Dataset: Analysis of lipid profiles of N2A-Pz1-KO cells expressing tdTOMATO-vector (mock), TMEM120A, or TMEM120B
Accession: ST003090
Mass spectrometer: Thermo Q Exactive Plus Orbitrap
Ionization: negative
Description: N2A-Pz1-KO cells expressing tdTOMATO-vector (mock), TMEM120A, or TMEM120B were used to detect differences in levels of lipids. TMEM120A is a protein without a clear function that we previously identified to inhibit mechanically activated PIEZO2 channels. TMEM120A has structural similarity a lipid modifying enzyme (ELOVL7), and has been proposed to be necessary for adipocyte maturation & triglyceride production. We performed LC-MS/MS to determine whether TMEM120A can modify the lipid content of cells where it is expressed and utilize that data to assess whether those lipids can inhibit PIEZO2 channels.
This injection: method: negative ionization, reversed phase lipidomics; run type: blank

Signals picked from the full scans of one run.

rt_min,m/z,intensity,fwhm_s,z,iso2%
11.96,526.9875,1.8e4,14,-,-
11.97,353.0228,5.0e4,32,-,-
11.97,537.0161,4.0e4,30,-,-
11.98,358.9947,2.3e4,33,-,-
11.98,532.0478,2.0e4,24,-,-
11.98,599.0320,1.9e4,21,-,-
11.98,480.0276,1.9e4,24,-,-
12.00,455.0134,7.5e4,35,-,-
12.00,444.9846,3.1e4,36,-,-
12.00,552.0350,1.7e4,21,-,-
12.01,512.9851,3.7e4,12,-,-
12.02,224.0234,6.6e4,16,-,-
12.03,347.0511,3.9e4,22,-,-
12.03,368.0419,3.8e4,27,-,-
12.03,295.2641,3.6e4,16,1,-
12.04,243.9530,6.3e4,34,-,-
12.04,379.1559,2.1e4,22,-,-
12.05,475.1746,1.7e4,24,-,-
12.06,435.0260,3.7e4,30,-,-
12.06,450.0449,2.8e4,30,-,-
12.06,404.9868,2.5e4,21,-,-
12.06,470.7561,2.1e4,6,-,-
12.06,260.9910,1.9e4,23,-,-
12.07,364.9786,2.1e4,24,-,-
12.07,278.0330,1.8e4,8,-,-
12.08,531.0444,6.4e4,35,-,-
12.08,342.9940,2.9e4,19,-,-
12.09,436.9516,1.7e4,29,-,-
12.11,517.0289,2.6e4,26,-,-
12.12,261.0026,2.2e4,11,-,-
12.13,478.3181,2.3e4,25,-,-
12.13,348.9659,2.0e4,31,-,-
12.13,307.0272,1.9e4,10,-,-
12.13,362.9814,6.7e4,43,-,-
12.13,320.9968,4.9e4,38,-,-
12.13,481.0213,3.9e4,19,-,-
12.13,497.1669,3.7e4,34,-,-
12.13,228.0574,2.9e4,7,-,-
12.13,298.1562,2.3e4,8,-,-
12.13,702.4183,2.0e4,3,-,-
12.13,240.9834,1.8e4,16,-,-
12.14,224.0233,7.1e4,9,1,-
12.14,286.0390,4.3e4,28,-,-
12.14,421.2028,2.9e4,17,-,-
12.14,447.0604,2.6e4,14,-,-
12.14,594.1222,2.3e4,6,-,-
12.14,370.0131,2.2e4,12,-,-
12.14,476.0335,1.7e4,3,-,-
12.15,407.1872,4.2e4,22,-,-
12.15,470.2543,4.1e4,6,-,-
12.15,623.9173,2.5e4,3,-,-
12.15,212.9473,2.0e4,5,-,-
12.15,316.9075,1.8e4,4,-,-
12.15,243.1794,1.8e4,12,-,-
12.16,609.9019,7.0e4,39,1,-
12.16,219.9942,3.8e4,5,-,-
12.16,401.1297,3.8e4,2,-,-
12.16,500.9667,3.0e4,20,-,-
12.16,255.1602,2.4e4,12,-,-
12.16,457.0817,2.2e4,4,-,-
12.17,482.2541,7.3e4,3,-,-
12.17,280.9785,7.2e4,42,-,-
12.17,252.9976,4.7e4,2,-,-
12.17,297.0467,3.3e4,3,-,-
12.18,653.1428,5.8e4,7,-,-
12.19,429.3946,4.7e4,3,-,-
12.19,213.1495,7.8e4,4,-,-
12.20,867.1892,7.4e4,4,-,-
12.21,620.4143,7.5e4,7,-,-
12.22,467.2435,6.3e4,4,-,-
12.23,229.9692,7.9e4,12,-,-
12.24,270.2519,7.9e4,6,-,-
12.24,383.3164,7.6e4,8,-,-
12.25,609.9013,7.8e4,9,-,-
12.25,425.2226,7.5e4,7,-,-
12.27,391.2937,7.9e4,10,-,-
12.29,360.2606,6.8e4,6,-,-
12.29,282.2667,5.8e4,4,-,-
12.32,369.2448,7.6e4,11,-,-
12.32,498.9693,7.2e4,14,-,-
12.32,614.2508,5.9e4,5,-,-
12.32,432.8675,5.7e4,7,-,-
12.32,643.4892,5.6e4,5,-,-
12.32,415.2847,3.9e4,8,-,-
12.32,211.0973,6.3e4,4,-,-
12.33,515.2572,7.0e4,18,-,-
12.33,457.3316,6.3e4,4,-,-
12.33,422.2621,5.3e4,4,-,-
12.33,491.0427,4.6e4,9,-,-
12.33,352.2545,4.5e4,6,-,-
12.34,347.2882,5.4e4,7,-,-
12.34,261.0025,4.4e4,6,-,-
12.34,277.1446,3.8e4,10,-,-
12.34,429.3006,3.8e4,5,-,-
12.34,273.9762,3.7e4,6,-,-
12.35,510.9880,6.6e4,8,-,-
12.36,316.2537,4.8e4,8,-,-
12.36,281.0678,3.9e4,7,-,-
12.36,256.2393,3.6e4,4,-,-
12.37,597.2603,4.7e4,10,-,-
